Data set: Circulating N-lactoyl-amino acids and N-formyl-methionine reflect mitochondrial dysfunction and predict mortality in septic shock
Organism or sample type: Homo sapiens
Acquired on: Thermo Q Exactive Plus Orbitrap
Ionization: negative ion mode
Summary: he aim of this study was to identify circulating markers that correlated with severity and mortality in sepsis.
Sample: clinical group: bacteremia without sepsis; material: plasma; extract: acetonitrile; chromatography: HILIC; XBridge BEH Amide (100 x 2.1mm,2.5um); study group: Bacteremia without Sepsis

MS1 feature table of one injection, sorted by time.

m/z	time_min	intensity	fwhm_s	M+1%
174.102	8.05	6.0e4	15	-
156.078	8.05	5.1e4	14	-
359.093	8.05	4.7e4	15	-
397.048	8.05	4.6e4	10	-
337.111	8.07	1.2e5	15	-
369.198	8.07	1.2e5	11	-
251.041	8.07	9.2e4	32	-
171.075	8.07	5.7e4	26	-
347.216	8.07	4.7e4	11	-
285.155	8.07	4.6e4	9	-
299.074	8.07	3.2e4	20	-
305.048	8.10	2.7e5	22	-
271.081	8.10	2.2e5	15	-
375.066	8.10	1.3e5	15	-
391.040	8.10	8.8e4	16	-
413.022	8.10	6.5e4	17	-
216.135	8.10	4.0e4	14	-
451.201	8.10	3.9e4	10	-
309.037	8.10	3.6e4	15	-
333.044	8.10	3.5e4	39	-
132.080	8.10	3.2e4	21	-
293.063	8.12	3.1e5	16	8
145.062	8.12	2.3e5	74	-
189.124	8.14	1.1e5	12	-
341.192	8.14	1.1e5	11	-
145.092	8.14	4.7e4	9	-
154.062	8.16	5.7e5	25	7
155.046	8.16	8.6e4	94	-
131.046	8.16	6.7e4	29	-
146.095	8.16	6.6e4	14	-
243.075	8.16	4.4e4	16	-
104.036	8.16	4.3e4	85	-
361.111	8.16	3.4e4	11	-
159.114	8.18	7.3e5	9	7
182.032	8.18	4.2e5	285	7
185.091	8.18	1.4e5	16	-
313.186	8.18	1.4e5	14	12
72.993	8.18	9.0e4	491	-
313.089	8.18	8.7e4	12	-
193.035	8.18	6.4e4	99	-
267.094	8.18	6.0e4	20	-
325.161	8.18	5.5e4	12	-
331.100	8.18	5.5e4	12	-
333.079	8.18	5.3e4	10	-
229.080	8.18	3.9e4	15	-
241.086	8.18	3.6e4	16	-
281.031	8.18	3.3e4	17	-
319.063	8.20	7.1e5	15	10
265.057	8.20	2.4e5	20	9
227.101	8.20	2.1e5	27	-
107.045	8.20	1.1e5	79	-
247.166	8.20	9.1e4	12	-
347.060	8.20	8.8e4	20	-
244.961	8.20	3.7e4	63	-
309.105	8.20	3.6e4	15	-
147.041	8.20	3.3e4	97	-
299.170	8.22	8.9e4	21	-
385.016	8.24	6.1e4	20	-
175.072	8.24	3.3e4	68	-
118.051	8.26	4.4e4	83	-
176.936	8.32	7.7e4	332	-
198.918	8.34	6.6e4	312	-
278.000	8.38	3.9e4	94	-
232.902	8.38	3.2e4	192	-
216.928	8.40	2.5e5	300	-
250.981	8.40	4.8e4	62	-
194.946	8.43	1.6e5	321	-
191.011	8.51	6.7e4	18	-
173.129	8.57	1.7e5	10	9
91.030	8.64	2.2e5	89	-
302.948	8.64	3.6e4	188	-
191.011	8.70	7.9e4	24	-
320.914	8.72	3.9e4	241	-
165.019	8.81	5.7e4	364	-
345.015	8.81	3.3e4	32	-
119.035	8.85	6.4e5	9	-
191.012	8.85	8.3e4	25	-
248.023	8.87	6.0e4	64	-
190.018	8.87	5.6e4	88	-
119.035	8.95	6.4e5	6	-
91.030	8.95	2.1e5	86	-
88.988	9.04	5.2e5	102	-
344.017	9.04	1.6e5	56	-
116.983	9.04	3.5e4	101	-
463.954	9.06	2.7e5	63	13
343.978	9.06	1.8e5	51	-
343.003	9.06	1.7e5	56	-
461.965	9.06	1.0e5	67	-
508.001	9.06	9.3e4	71	19
122.025	9.06	7.0e4	141	-
688.997	9.06	6.3e4	42	-
86.001	9.06	4.6e4	51	-
605.895	9.06	3.8e4	39	-
103.920	9.06	3.6e4	60	-
344.023	9.08	6.6e4	52	-
465.990	9.08	6.3e4	63	-
543.967	9.08	4.7e4	60	-
479.927	9.08	3.6e4	57	-
190.036	9.10	4.4e5	79	8
567.939	9.10	5.7e4	66	-
294.993	9.12	1.5e5	53	-
485.935	9.12	1.1e5	58	-
300.005	9.12	8.8e4	55	-
561.930	9.12	7.4e4	55	-
114.936	9.12	3.6e4	272	-
119.035	9.14	6.4e5	11	-
425.998	9.14	2.4e5	66	15
583.912	9.14	8.4e4	66	-
710.979	9.14	6.3e4	44	32
196.895	9.14	4.7e4	75	-
344.212	9.14	3.7e4	9	-
343.786	9.14	3.7e4	19	-
590.004	9.14	3.4e4	57	-
477.939	9.14	3.2e4	39	-
73.030	9.16	5.5e5	27	-
293.088	9.23	6.2e4	56	-
372.970	9.23	4.3e4	39	-
200.986	9.25	2.3e5	132	-
191.011	9.25	7.8e4	33	-
343.967	9.25	5.6e4	53	-
293.997	9.25	4.0e4	46	-
191.108	9.25	3.3e4	38	-
119.035	9.27	6.2e5	10	-
273.891	9.27	9.5e4	70	-
74.025	9.35	7.0e4	169	-
288.950	9.40	3.5e4	89	-
119.035	9.42	6.5e5	6	-
119.035	9.52	6.7e5	15	-
191.011	9.55	6.6e4	31	-
255.881	9.55	3.4e4	115	-
101.061	9.57	8.4e5	13	-
78.959	9.67	6.6e5	61	-
191.012	9.91	5.3e4	12	-
198.983	9.93	5.9e4	263	-
380.935	10.04	6.9e4	228	-
191.013	10.08	4.0e4	42	-
91.030	10.21	1.9e5	59	-
166.984	10.41	5.7e5	150	-
360.935	10.41	4.4e4	203	-
345.015	10.43	4.8e4	169	-
247.990	10.69	4.5e4	76	-
278.000	10.69	3.4e4	121	-
122.025	10.76	5.2e4	16	-
166.984	10.84	6.2e5	111	-
122.025	10.95	5.3e4	18	-
305.023	11.06	7.5e4	312	-
278.932	11.06	6.3e4	261	-
446.964	11.06	3.2e4	151	-
78.959	11.08	5.8e5	31	-
178.973	11.11	7.1e5	351	-
223.020	11.11	1.7e5	378	-
173.957	11.13	4.0e5	143	-
256.950	11.15	7.3e4	239	-
91.030	11.17	1.5e5	13	-
122.025	11.19	5.8e4	8	-
78.959	11.21	6.0e5	18	-
364.961	11.21	9.3e4	249	-
276.895	11.24	5.2e4	214	-
174.947	11.26	7.1e5	173	-
106.059	11.28	3.8e4	476	-
294.906	11.28	3.4e4	191	-
122.025	11.30	5.4e4	10	-
174.947	11.41	7.5e5	155	-
91.030	11.43	1.6e5	22	-
254.913	11.43	6.0e4	275	-
175.946	11.50	4.3e4	261	-
78.959	11.52	5.6e5	29	-
246.950	11.76	9.1e4	222	-
91.030	12.04	1.4e5	12	-
330.902	12.09	7.9e4	120	-
196.895	12.24	4.0e4	110	-
253.924	12.24	3.3e4	128	-
252.924	12.33	3.1e5	126	-
312.891	12.33	9.2e4	118	-
191.012	12.33	4.2e4	17	-
344.005	12.39	7.4e4	141	-
234.914	12.41	1.8e5	123	-
91.030	12.46	1.2e5	5	-
90.028	12.59	4.7e4	469	-
191.012	12.59	3.4e4	45	-
143.916	12.72	1.0e5	120	-
350.861	12.72	6.3e4	225	-
78.959	12.74	3.8e5	70	-
74.025	12.74	6.1e4	130	-
91.030	12.78	1.1e5	12	-
91.030	12.89	1.1e5	5	-
91.030	13.18	1.1e5	9	-
236.971	13.38	4.4e4	135	-
173.957	13.40	5.2e5	105	-
273.891	13.47	1.2e5	99	-
255.880	13.49	4.4e4	85	-
351.869	13.64	3.3e4	45	-
91.030	13.79	1.4e5	29	-
172.950	13.82	4.4e4	41	-
135.030	13.86	8.9e4	8	-
92.975	13.90	3.6e4	477	-
294.943	13.95	3.2e4	87	-
234.976	13.97	1.5e5	169	-
172.951	13.99	6.0e4	69	-
135.030	14.01	7.7e4	62	-
286.912	14.08	3.1e5	136	-
364.889	14.08	6.1e4	115	-
246.958	14.08	3.8e4	196	-
293.176	14.10	4.1e5	10	19
467.141	14.10	8.2e4	9	25
287.911	14.10	5.6e4	121	-
370.869	14.14	1.0e5	104	-
130.061	14.14	3.8e4	243	-
265.148	14.19	1.9e5	4	-
213.186	14.19	3.7e4	5	-
311.169	14.21	2.1e5	4	-
227.202	14.21	1.1e5	5	-
241.217	14.21	8.7e4	4	-
297.243	14.21	4.7e4	5	-
299.259	14.21	4.6e4	5	-
271.228	14.21	4.2e4	5	-
325.184	14.23	2.1e5	5	-
120.057	14.23	1.0e5	18	-
339.200	14.23	7.7e4	4	-
281.249	14.23	7.6e4	6	-
116.025	14.23	6.8e4	10	-
118.041	14.25	1.6e5	19	-
352.213	14.25	1.3e5	6	-
130.041	14.25	1.0e5	12	-
144.057	14.25	7.1e4	16	-
132.057	14.25	6.9e4	14	-
222.968	14.25	5.9e4	97	-
269.249	14.25	4.6e4	5	-
117.046	14.25	3.9e4	12	-
91.030	14.27	4.3e5	13	-
220.971	14.27	1.4e5	126	-
142.041	14.27	9.7e4	9	-
285.989	14.27	9.0e4	52	-
235.121	14.27	5.5e4	6	-
156.057	14.27	4.5e4	9	-
292.192	14.27	3.6e4	6	-
181.052	14.27	3.6e4	6	-
134.047	14.30	8.4e4	22	-
122.025	14.32	7.5e4	176	-
74.025	14.34	6.5e4	6	-
214.969	14.36	4.4e4	79	-
227.005	14.38	7.1e5	95	-
174.955	14.38	6.2e5	77	-
304.928	14.38	1.9e5	68	-
233.924	14.38	1.6e5	99	-
196.903	14.38	1.1e5	243	-
391.289	14.38	9.4e4	8	27
336.964	14.38	7.5e4	54	-
172.951	14.38	6.8e4	43	-
245.960	14.38	3.4e4	64	-
316.927	14.38	3.3e4	48	-
232.925	14.40	1.0e6	127	-
292.946	14.40	3.1e5	125	-
167.983	14.40	1.3e5	62	-
233.978	14.40	1.1e5	131	23
234.922	14.40	1.1e5	89	-
168.981	14.40	8.5e4	73	-
229.002	14.40	5.0e4	70	-
305.927	14.40	3.8e4	64	-
189.089	14.40	3.5e4	21	-
312.899	14.42	7.4e4	75	-
228.004	14.42	6.5e4	86	-
335.047	14.42	4.4e4	38	-
244.961	14.45	1.6e5	87	-
246.981	14.45	1.5e5	54	-
156.944	14.45	8.5e4	64	-
172.952	14.45	5.7e4	13	-
293.945	14.45	5.2e4	82	-
286.974	14.45	4.6e4	26	-
330.990	14.45	3.8e4	49	-
181.009	14.47	3.9e5	57	-
262.955	14.49	7.6e4	54	-
329.030	14.49	6.5e4	45	-
328.984	14.49	5.1e4	26	-
118.918	14.49	4.9e4	32	-
352.937	14.49	3.4e4	52	-
167.987	14.49	3.3e4	56	-
74.025	14.53	5.8e4	12	-
358.946	14.53	3.4e4	52	-
172.966	14.55	6.8e4	87	-
164.012	14.55	4.5e4	40	-
172.964	14.58	5.5e4	82	-
294.888	14.58	4.5e4	73	-
351.012	14.62	3.4e4	43	-
257.016	14.66	1.0e5	61	-
313.053	14.66	8.0e4	40	22
381.977	14.66	4.0e4	57	-
268.997	14.66	3.8e4	53	-
371.868	14.66	3.3e4	83	-
315.042	14.68	8.9e5	45	-
311.902	14.68	1.0e5	75	-
316.982	14.68	4.5e4	56	-
374.328	14.71	5.5e4	12	-
123.902	14.71	4.5e4	70	-
257.960	14.71	3.5e4	52	-
288.909	14.77	1.4e5	136	-
348.935	14.77	9.2e4	27	-
172.951	14.77	6.3e4	13	-
414.876	14.77	3.8e4	40	-
268.901	14.77	3.3e4	120	-
173.957	14.79	9.4e5	89	15
292.892	14.79	3.2e5	75	-
256.961	14.79	2.1e5	58	-
167.021	14.79	2.1e5	14	-
316.045	14.79	9.0e4	47	19
334.938	14.79	8.6e4	58	-
396.865	14.79	4.7e4	34	-
136.936	14.79	4.6e4	77	-
314.928	14.81	6.7e4	66	-
184.994	14.81	6.1e4	71	-
270.935	14.81	5.3e4	62	-
474.842	14.81	3.6e4	34	-
310.902	14.83	4.9e5	91	-
254.961	14.83	3.5e5	57	-
197.994	14.83	1.5e5	60	17
155.947	14.83	1.3e5	81	-
198.991	14.83	1.0e5	61	-
252.979	14.83	7.4e4	85	-
293.891	14.83	7.0e4	81	-
172.952	14.86	5.8e4	17	-
255.960	14.86	3.2e4	60	-
178.984	14.92	5.2e4	61	-
418.902	14.94	1.4e5	47	-
335.902	14.94	1.3e5	52	-
248.987	14.94	1.0e5	57	-
278.997	14.94	4.9e4	57	-
196.984	14.96	4.1e4	57	-
417.905	14.96	3.8e4	47	-
74.025	15.01	6.7e4	17	-
276.943	15.01	6.0e4	57	-
440.885	15.01	5.1e4	42	-
419.901	15.03	3.6e4	44	-
74.025	15.36	7.6e4	12	-
